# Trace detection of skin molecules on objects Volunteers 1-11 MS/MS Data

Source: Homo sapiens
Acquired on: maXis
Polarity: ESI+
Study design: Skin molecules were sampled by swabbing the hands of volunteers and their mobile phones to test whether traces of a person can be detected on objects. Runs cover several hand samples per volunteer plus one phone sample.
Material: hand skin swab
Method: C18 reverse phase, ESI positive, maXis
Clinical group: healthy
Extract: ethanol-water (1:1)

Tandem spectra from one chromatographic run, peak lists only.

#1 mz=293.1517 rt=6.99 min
1. 143.046,999
2. 144.047,297
3. 161.054,83
4. 161.134,143
5. 175.150,123
6. 241.131,230
7. 246.117,135
8. 257.184,111
9. 263.112,428
10. 264.110,170
11. 291.228,143
12. 293.155,135

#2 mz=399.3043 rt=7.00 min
1. 100.123,185
2. 153.092,158
3. 157.107,147
4. 197.136,147
5. 203.075,158
6. 219.089,136
7. 247.135,163
8. 267.199,127
9. 301.213,136
10. 306.381,160
11. 311.293,138
12. 311.320,133
13. 329.233,138
14. 339.279,144
15. 344.069,130
16. 396.321,144
17. 397.238,202
18. 399.306,999

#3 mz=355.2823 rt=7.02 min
1. 83.086,146
2. 93.068,149
3. 114.967,136
4. 129.081,139
5. 131.088,139
6. 133.098,144
7. 156.988,144
8. 175.798,146
9. 179.150,134
10. 205.047,149
11. 245.229,190
12. 245.272,139
13. 263.234,198
14. 276.208,187
15. 319.259,134
16. 331.301,234
17. 337.276,177
18. 355.282,999

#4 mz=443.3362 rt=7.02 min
1. 136.923,100
2. 172.947,112
3. 193.966,98
4. 231.090,100
5. 253.153,100
6. 294.206,116
7. 295.199,98
8. 299.259,139
9. 304.189,102
10. 311.294,222
11. 395.229,110
12. 409.282,160
13. 415.250,127
14. 421.188,100
15. 441.285,143
16. 441.329,102
17. 441.342,168
18. 443.334,999

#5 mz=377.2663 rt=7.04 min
1. 121.101,130
2. 136.918,87
3. 155.147,90
4. 195.120,127
5. 219.107,125
6. 233.068,75
7. 273.221,125
8. 301.085,127
9. 313.190,67
10. 319.194,101
11. 345.207,122
12. 357.178,67
13. 357.344,116
14. 361.268,90
15. 368.380,55
16. 375.213,98
17. 375.297,180
18. 377.263,999

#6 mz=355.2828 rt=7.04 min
1. 85.098,234
2. 88.921,255
3. 101.073,271
4. 118.091,260
5. 121.064,244
6. 121.100,234
7. 136.119,271
8. 221.125,234
9. 263.231,271
10. 281.165,276
11. 299.924,260
12. 303.190,425
13. 331.290,260
14. 332.233,287
15. 332.309,282
16. 335.302,303
17. 349.310,292
18. 355.283,999

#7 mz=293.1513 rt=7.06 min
1. 90.977,135
2. 143.046,999
3. 144.048,116
4. 144.945,159
5. 158.970,193
6. 161.057,279
7. 191.181,113
8. 199.020,98
9. 202.803,172
10. 226.951,172
11. 235.125,123
12. 249.115,104
13. 249.150,147
14. 252.820,113
15. 263.102,101
16. 264.097,178
17. 264.268,132
18. 293.150,153

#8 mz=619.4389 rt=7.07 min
1. 87.040,83
2. 105.073,96
3. 124.076,97
4. 133.088,87
5. 153.095,89
6. 169.200,89
7. 174.101,87
8. 237.170,85
9. 273.180,156
10. 286.176,89
11. 315.189,90
12. 424.669,105
13. 500.762,85
14. 555.017,87
15. 615.912,96
16. 617.372,113
17. 617.542,90
18. 619.439,999

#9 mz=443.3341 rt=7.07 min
1. 101.061,67
2. 115.076,65
3. 203.104,67
4. 205.104,89
5. 217.157,66
6. 285.235,70
7. 299.195,72
8. 299.258,96
9. 307.294,67
10. 319.277,66
11. 365.233,80
12. 377.231,65
13. 394.257,73
14. 397.205,91
15. 408.333,65
16. 409.185,73
17. 441.296,100
18. 443.336,999

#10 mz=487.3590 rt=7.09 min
1. 101.077,61
2. 109.096,52
3. 137.095,68
4. 149.136,53
5. 171.107,50
6. 231.044,60
7. 294.154,51
8. 317.173,48
9. 345.244,56
10. 346.250,49
11. 349.172,48
12. 367.757,47
13. 385.336,58
14. 401.724,52
15. 471.309,58
16. 484.806,48
17. 485.343,83
18. 487.361,999

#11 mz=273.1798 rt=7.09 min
1. 152.058,248
2. 186.219,255
3. 219.216,358
4. 230.219,248
5. 231.220,248
6. 249.234,248
7. 273.177,999

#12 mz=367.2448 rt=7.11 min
1. 111.085,160
2. 125.957,171
3. 141.842,160
4. 142.937,227
5. 145.103,167
6. 160.997,163
7. 173.147,212
8. 174.015,156
9. 183.047,175
10. 188.149,160
11. 205.195,175
12. 254.090,212
13. 292.305,156
14. 296.293,160
15. 301.209,160
16. 336.070,171
17. 365.265,249
18. 367.247,999

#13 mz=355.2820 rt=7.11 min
1. 95.088,104
2. 97.104,106
3. 99.061,111
4. 133.103,173
5. 151.122,149
6. 161.136,120
7. 167.170,108
8. 175.139,113
9. 189.170,118
10. 195.100,120
11. 196.082,108
12. 263.249,152
13. 285.174,176
14. 285.196,132
15. 288.925,104
16. 303.186,178
17. 331.300,106
18. 355.279,999

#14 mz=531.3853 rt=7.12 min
1. 123.039,81
2. 147.122,77
3. 152.048,82
4. 181.122,73
5. 187.097,95
6. 285.163,82
7. 313.207,86
8. 327.157,87
9. 329.230,76
10. 342.268,79
11. 366.127,76
12. 434.159,81
13. 437.923,87
14. 490.198,81
15. 519.755,77
16. 529.307,86
17. 529.805,82
18. 531.382,999

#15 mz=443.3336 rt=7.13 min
1. 133.098,69
2. 153.078,85
3. 154.948,76
4. 189.091,76
5. 258.049,71
6. 268.270,71
7. 299.163,128
8. 299.264,133
9. 301.089,73
10. 327.302,92
11. 333.745,80
12. 335.240,75
13. 361.178,71
14. 373.263,91
15. 405.240,75
16. 420.255,76
17. 441.233,114
18. 443.336,999

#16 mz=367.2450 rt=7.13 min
1. 83.086,522
2. 85.105,467
3. 95.084,327
4. 109.098,373
5. 128.105,513
6. 133.089,411
7. 161.131,513
8. 173.135,411
9. 195.092,401
10. 245.107,401
11. 298.094,392
12. 303.094,485
13. 303.187,485
14. 324.333,429
15. 337.158,439
16. 352.723,458
17. 365.139,448
18. 365.263,999

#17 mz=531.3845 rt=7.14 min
1. 101.945,174
2. 215.090,155
3. 237.136,141
4. 265.243,141
5. 269.261,165
6. 354.728,176
7. 365.994,165
8. 370.877,135
9. 384.267,155
10. 388.321,135
11. 405.136,135
12. 427.247,138
13. 445.292,161
14. 449.179,144
15. 449.263,159
16. 482.318,150
17. 487.205,135
18. 531.388,999

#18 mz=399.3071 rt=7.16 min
1. 121.055,183
2. 125.095,196
3. 129.052,146
4. 133.089,153
5. 185.130,159
6. 187.019,156
7. 211.127,139
8. 223.147,183
9. 226.122,143
10. 279.228,159
11. 304.200,146
12. 327.165,136
13. 339.284,139
14. 381.353,143
15. 384.267,143
16. 397.181,285
17. 397.225,139
18. 399.307,999

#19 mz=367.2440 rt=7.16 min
1. 107.080,158
2. 116.942,176
3. 126.000,218
4. 157.122,165
5. 158.066,199
6. 201.164,184
7. 217.198,165
8. 229.141,176
9. 233.224,165
10. 243.209,176
11. 256.264,165
12. 270.091,176
13. 287.285,158
14. 292.163,169
15. 319.249,158
16. 365.127,161
17. 365.263,300
18. 367.249,999

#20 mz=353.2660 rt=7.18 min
1. 121.064,208
2. 135.114,218
3. 147.089,265
4. 152.075,204
5. 165.171,294
6. 166.095,227
7. 170.847,241
8. 195.101,336
9. 206.117,251
10. 211.092,208
11. 245.226,213
12. 312.283,227
13. 331.307,256
14. 335.328,208
15. 338.345,204
16. 351.261,208
17. 351.339,218
18. 353.266,999

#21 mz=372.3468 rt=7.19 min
1. 98.094,182
2. 116.109,557
3. 117.114,217
4. 134.117,643
5. 135.118,245
6. 161.137,174
7. 272.174,233
8. 275.029,166
9. 275.128,197
10. 280.855,170
11. 296.260,186
12. 342.180,178
13. 350.370,186
14. 350.758,166
15. 354.336,407
16. 355.340,505
17. 370.425,178
18. 372.349,999

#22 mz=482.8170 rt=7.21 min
1. 144.077,193
2. 209.124,173
3. 248.218,193
4. 254.151,260
5. 255.230,204
6. 274.209,193
7. 283.186,165
8. 313.261,216
9. 331.268,165
10. 353.205,177
11. 368.231,173
12. 378.345,212
13. 443.850,173
14. 480.315,181
15. 480.477,169
16. 480.660,193
17. 481.246,275
18. 482.814,999

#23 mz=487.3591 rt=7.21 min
1. 109.101,182
2. 179.145,215
3. 207.140,171
4. 217.083,212
5. 227.146,186
6. 273.064,204
7. 278.119,189
8. 326.202,264
9. 375.264,171
10. 377.158,189
11. 449.318,204
12. 450.258,171
13. 462.268,279
14. 467.358,219
15. 485.107,256
16. 485.317,204
17. 485.330,223
18. 487.361,999

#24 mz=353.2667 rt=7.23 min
1. 81.998,183
2. 97.099,215
3. 99.060,310
4. 111.087,191
5. 113.079,231
6. 140.029,247
7. 151.076,275
8. 152.080,179
9. 179.105,211
10. 179.174,219
11. 181.088,342
12. 198.193,207
13. 237.240,175
14. 321.310,235
15. 331.297,187
16. 338.105,191
17. 338.339,752
18. 353.264,999

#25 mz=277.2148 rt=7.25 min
1. 97.990,261
2. 221.111,235
3. 260.137,426
4. 271.207,391
5. 277.211,999

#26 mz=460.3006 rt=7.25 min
1. 81.066,72
2. 97.100,83
3. 148.116,77
4. 153.087,72
5. 217.116,97
6. 223.064,129
7. 261.241,78
8. 297.243,85
9. 297.271,83
10. 352.208,142
11. 359.200,81
12. 388.286,77
13. 393.208,72
14. 427.745,75
15. 449.297,88
16. 457.819,78
17. 458.333,112
18. 460.299,999

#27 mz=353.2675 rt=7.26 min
1. 82.000,114
2. 95.020,103
3. 95.084,97
4. 97.105,124
5. 125.097,99
6. 166.100,116
7. 207.177,99
8. 207.200,97
9. 232.149,118
10. 240.141,99
11. 261.756,149
12. 287.268,116
13. 310.316,196
14. 311.185,132
15. 331.301,155
16. 338.341,301
17. 351.343,128
18. 353.264,999

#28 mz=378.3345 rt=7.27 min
1. 121.097,68
2. 190.165,76
3. 221.208,58
4. 222.144,65
5. 253.181,59
6. 256.260,77
7. 264.088,73
8. 293.185,121
9. 311.192,134
10. 318.127,59
11. 320.743,75
12. 324.691,58
13. 329.212,108
14. 330.205,59
15. 332.279,62
16. 346.757,87
17. 357.340,80
18. 378.336,999

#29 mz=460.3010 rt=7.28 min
1. 145.096,121
2. 182.061,113
3. 187.145,148
4. 199.099,118
5. 201.085,110
6. 285.242,116
7. 293.177,140
8. 294.851,110
9. 300.058,129
10. 311.187,108
11. 335.269,140
12. 351.275,113
13. 352.223,108
14. 425.338,256
15. 457.313,261
16. 457.361,145
17. 458.330,264
18. 460.295,999

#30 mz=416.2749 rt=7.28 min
1. 109.101,191
2. 145.098,365
3. 171.141,256
4. 183.117,213
5. 189.113,226
6. 200.130,217
7. 241.116,221
8. 247.232,195
9. 270.196,209
10. 309.187,200
11. 353.325,213
12. 373.276,230
13. 399.345,200
14. 405.281,217
15. 414.238,204
16. 414.265,204
17. 414.740,248
18. 416.272,999

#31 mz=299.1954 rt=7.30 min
1. 77.056,139
2. 153.021,110
3. 181.163,150
4. 183.077,145
5. 199.169,108
6. 207.071,105
7. 225.115,105
8. 239.227,108
9. 241.119,142
10. 256.262,108
11. 257.245,300
12. 257.267,113
13. 268.759,129
14. 274.116,166
15. 276.089,110
16. 283.257,100
17. 297.133,108
18. 299.196,999

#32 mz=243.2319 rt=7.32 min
1. 85.099,512
2. 95.081,336
3. 109.103,424
4. 111.079,440
5. 121.888,312
6. 132.113,384
7. 165.091,496
8. 167.142,336
9. 181.198,392
10. 184.103,288
11. 187.010,248
12. 205.172,216
13. 237.118,224
14. 243.236,999

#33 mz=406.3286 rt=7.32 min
1. 89.058,66
2. 113.134,57
3. 140.037,222
4. 155.980,58
5. 183.044,63
6. 188.102,76
7. 216.103,60
8. 221.158,63
9. 293.159,56
10. 293.183,98
11. 307.260,57
12. 317.187,100
13. 319.217,66
14. 325.326,58
15. 345.185,56
16. 360.323,197
17. 400.816,100
18. 406.329,999

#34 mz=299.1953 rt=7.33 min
1. 90.994,95
2. 107.087,179
3. 119.089,154
4. 200.186,205
5. 220.207,172
6. 222.224,179
7. 241.141,117
8. 247.842,106
9. 256.225,150
10. 256.260,157
11. 257.969,48
12. 281.242,165
13. 283.270,135
14. 297.236,154
15. 297.305,113
16. 299.196,999

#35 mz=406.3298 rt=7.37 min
1. 113.064,90
2. 140.035,137
3. 191.184,62
4. 263.096,69
5. 297.219,85
6. 299.183,64
7. 303.686,67
8. 317.197,71
9. 322.176,90
10. 326.151,74
11. 333.178,66
12. 360.320,169
13. 361.328,111
14. 363.225,67
15. 367.201,73
16. 367.422,92
17. 371.294,99
18. 406.329,999

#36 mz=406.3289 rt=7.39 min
1. 89.065,65
2. 103.036,55
3. 140.039,72
4. 171.211,59
5. 177.090,66
6. 188.102,62
7. 275.078,57
8. 299.198,65
9. 304.251,56
10. 306.239,54
11. 324.010,83
12. 359.361,62
13. 360.321,135
14. 363.251,59
15. 387.286,61
16. 390.302,55
17. 404.320,59
18. 406.331,999

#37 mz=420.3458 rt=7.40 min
1. 77.945,75
2. 90.977,65
3. 109.103,90
4. 151.076,88
5. 178.095,83
6. 280.072,87
7. 297.133,99
8. 309.250,68
9. 311.376,66
10. 312.195,68
11. 319.227,70
12. 321.152,68
13. 339.298,77
14. 341.217,73
15. 354.316,85
16. 376.320,68
17. 417.771,65
18. 420.345,999

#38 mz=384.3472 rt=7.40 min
1. 109.098,280
2. 110.102,171
3. 123.121,180
4. 135.114,235
5. 139.105,152
6. 163.146,158
7. 183.176,183
8. 253.051,165
9. 259.185,183
10. 272.069,195
11. 295.196,168
12. 303.305,228
13. 318.684,149
14. 321.316,466
15. 336.866,155
16. 338.343,999
17. 339.344,402
18. 340.352,158

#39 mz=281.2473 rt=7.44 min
1. 95.087,520
2. 97.104,479
3. 107.087,562
4. 109.102,697
5. 119.083,663
6. 125.131,999
7. 128.112,554
8. 135.122,562
9. 139.112,705
10. 139.147,781
11. 149.140,772
12. 163.151,781
13. 165.125,856
14. 179.143,823
15. 198.190,479
16. 205.195,487
17. 263.239,940
18. 265.259,839

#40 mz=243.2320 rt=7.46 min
1. 85.068,208
2. 85.107,180
3. 90.074,176
4. 97.066,192
5. 98.100,108
6. 103.066,192
7. 117.089,160
8. 123.116,204
9. 126.129,24
10. 135.051,212
11. 137.102,248
12. 138.136,216
13. 163.150,172
14. 194.984,104
15. 243.234,999

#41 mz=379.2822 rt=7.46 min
1. 85.098,67
2. 95.047,66
3. 109.107,80
4. 212.127,69
5. 220.068,56
6. 232.073,103
7. 248.914,65
8. 250.087,152
9. 262.890,73
10. 339.184,56
11. 339.228,63
12. 340.809,76
13. 358.710,76
14. 359.283,62
15. 364.238,62
16. 376.818,66
17. 377.154,61
18. 379.283,999

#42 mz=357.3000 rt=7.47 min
1. 81.068,342
2. 97.100,999
3. 109.101,561
4. 135.114,503
5. 149.133,503
6. 165.165,625
7. 179.185,348
8. 247.245,999
9. 248.253,509
10. 265.250,973
11. 266.256,567
12. 303.312,406
13. 320.209,380
14. 338.341,586
15. 339.289,921
16. 340.290,367
17. 355.257,760
18. 357.302,516

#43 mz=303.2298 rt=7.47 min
1. 97.100,209
2. 107.068,430
3. 133.084,163
4. 177.159,232
5. 205.127,256
6. 220.224,163
7. 235.168,151
8. 238.888,75
9. 240.243,290
10. 243.233,221
11. 259.140,180
12. 259.242,209
13. 259.826,157
14. 273.149,250
15. 283.263,203
16. 289.321,215
17. 301.289,87
18. 303.234,999

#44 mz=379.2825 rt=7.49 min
1. 87.044,96
2. 103.078,67
3. 123.083,75
4. 158.958,56
5. 167.068,73
6. 185.008,92
7. 200.108,80
8. 223.899,79
9. 250.085,80
10. 277.247,60
11. 283.732,73
12. 316.196,73
13. 360.328,58
14. 361.299,82
15. 377.178,77
16. 377.316,68
17. 377.350,63
18. 379.283,999

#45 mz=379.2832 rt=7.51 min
1. 137.137,70
2. 139.049,74
3. 171.006,95
4. 232.077,68
5. 233.083,68
6. 249.136,88
7. 294.731,77
8. 313.215,75
9. 332.291,74
10. 333.276,89
11. 340.181,75
12. 358.774,77
13. 362.225,81
14. 363.309,74
15. 377.184,102
16. 377.240,81
17. 377.300,86
18. 379.280,999

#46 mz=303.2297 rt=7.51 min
1. 85.098,183
2. 89.062,169
3. 107.070,141
4. 107.115,117
5. 135.000,174
6. 163.150,178
7. 167.103,174
8. 197.240,188
9. 207.045,211
10. 219.228,225
11. 226.224,136
12. 273.110,272
13. 280.992,94
14. 283.273,216
15. 291.059,174
16. 293.286,108
17. 299.228,225
18. 303.230,999

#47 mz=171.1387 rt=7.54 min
1. 86.064,269
2. 95.959,206
3. 171.140,999

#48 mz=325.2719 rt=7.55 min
1. 75.013,72
2. 114.090,95
3. 166.097,118
4. 167.142,77
5. 194.981,102
6. 217.198,136
7. 245.229,84
8. 246.220,79
9. 247.132,125
10. 267.271,122
11. 271.115,102
12. 277.227,118
13. 287.200,93
14. 294.793,104
15. 301.669,129
16. 304.165,93
17. 309.275,104
18. 325.271,999

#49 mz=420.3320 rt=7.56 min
1. 85.975,85
2. 99.119,80
3. 101.059,81
4. 133.096,78
5. 170.878,83
6. 171.140,999
7. 172.139,154
8. 225.047,88
9. 245.191,78
10. 267.122,78
11. 295.208,85
12. 332.250,78
13. 354.335,88
14. 373.298,83
15. 383.320,88
16. 405.333,80
17. 418.796,103
18. 420.335,118

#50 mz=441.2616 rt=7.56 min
1. 109.105,206
2. 169.105,180
3. 175.037,157
4. 209.123,165
5. 211.242,168
6. 267.166,221
7. 269.190,176
8. 304.220,165
9. 311.255,210
10. 313.205,165
11. 339.221,176
12. 385.243,161
13. 396.928,183
14. 421.793,187
15. 424.326,187
16. 425.345,161
17. 439.349,258
18. 441.260,999

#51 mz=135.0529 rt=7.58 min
1. 107.049,166
2. 115.040,218
3. 132.043,24
4. 135.054,999

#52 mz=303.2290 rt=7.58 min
1. 107.070,300
2. 121.099,191
3. 127.166,312
4. 131.002,214
5. 190.873,271
6. 216.922,185
7. 236.995,347
8. 257.181,196
9. 258.139,231
10. 261.212,150
11. 263.154,156
12. 263.180,231
13. 281.702,219
14. 283.253,139
15. 299.029,202
16. 301.179,196
17. 301.213,445
18. 303.229,999

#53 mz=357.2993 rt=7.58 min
1. 97.098,378
2. 109.103,387
3. 118.092,441
4. 124.107,387
5. 135.049,405
6. 143.152,432
7. 203.013,414
8. 248.259,432
9. 265.249,747
10. 310.307,468
11. 314.325,387
12. 338.339,999
13. 339.210,387
14. 339.295,945
15. 339.382,459
16. 341.270,414
17. 355.272,423
18. 355.319,414

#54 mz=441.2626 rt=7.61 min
1. 109.103,238
2. 112.085,248
3. 159.118,206
4. 187.096,222
5. 188.102,285
6. 207.137,196
7. 209.123,206
8. 217.075,185
9. 222.197,227
10. 239.233,196
11. 283.283,185
12. 295.174,285
13. 295.237,190
14. 299.228,243
15. 308.775,211
16. 385.340,201
17. 423.355,270
18. 441.261,999

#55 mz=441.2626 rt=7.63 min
1. 105.067,93
2. 135.120,145
3. 157.142,113
4. 161.091,93
5. 167.140,93
6. 180.842,91
7. 188.108,116
8. 191.187,131
9. 194.171,93
10. 255.172,100
11. 276.314,93
12. 303.714,104
13. 311.254,93
14. 325.207,100
15. 339.287,100
16. 439.317,170
17. 439.378,109
18. 441.264,999

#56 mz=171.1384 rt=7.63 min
1. 101.057,245
2. 144.001,92
3. 153.127,214
4. 159.138,92
5. 171.136,999

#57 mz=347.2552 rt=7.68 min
1. 89.058,312
2. 95.084,242
3. 135.114,235
4. 215.139,159
5. 233.223,286
6. 235.168,312
7. 290.150,191
8. 295.121,121
9. 300.165,242
10. 301.887,235
11. 313.208,261
12. 331.221,197
13. 336.651,204
14. 336.713,185
15. 337.922,146
16. 338.046,165
17. 345.244,178
18. 347.255,999

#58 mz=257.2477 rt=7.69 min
1. 77.043,64
2. 83.053,58
3. 83.084,56
4. 86.095,54
5. 89.062,55
6. 95.087,60
7. 97.104,77
8. 103.083,65
9. 115.075,54
10. 117.090,101
11. 139.113,74
12. 153.129,54
13. 154.128,57
14. 169.975,56
15. 201.182,56
16. 215.202,54
17. 244.165,57
18. 257.248,999

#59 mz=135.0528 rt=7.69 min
1. 100.050,245
2. 135.053,999

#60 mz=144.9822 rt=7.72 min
1. 103.954,759
2. 105.950,358
3. 110.006,171
4. 121.966,920
5. 122.024,83
6. 122.969,407
7. 123.964,333
8. 131.963,426
9. 132.006,49
10. 132.965,426
11. 133.958,191
12. 134.052,147
13. 139.157,157
14. 140.052,64
15. 144.982,999
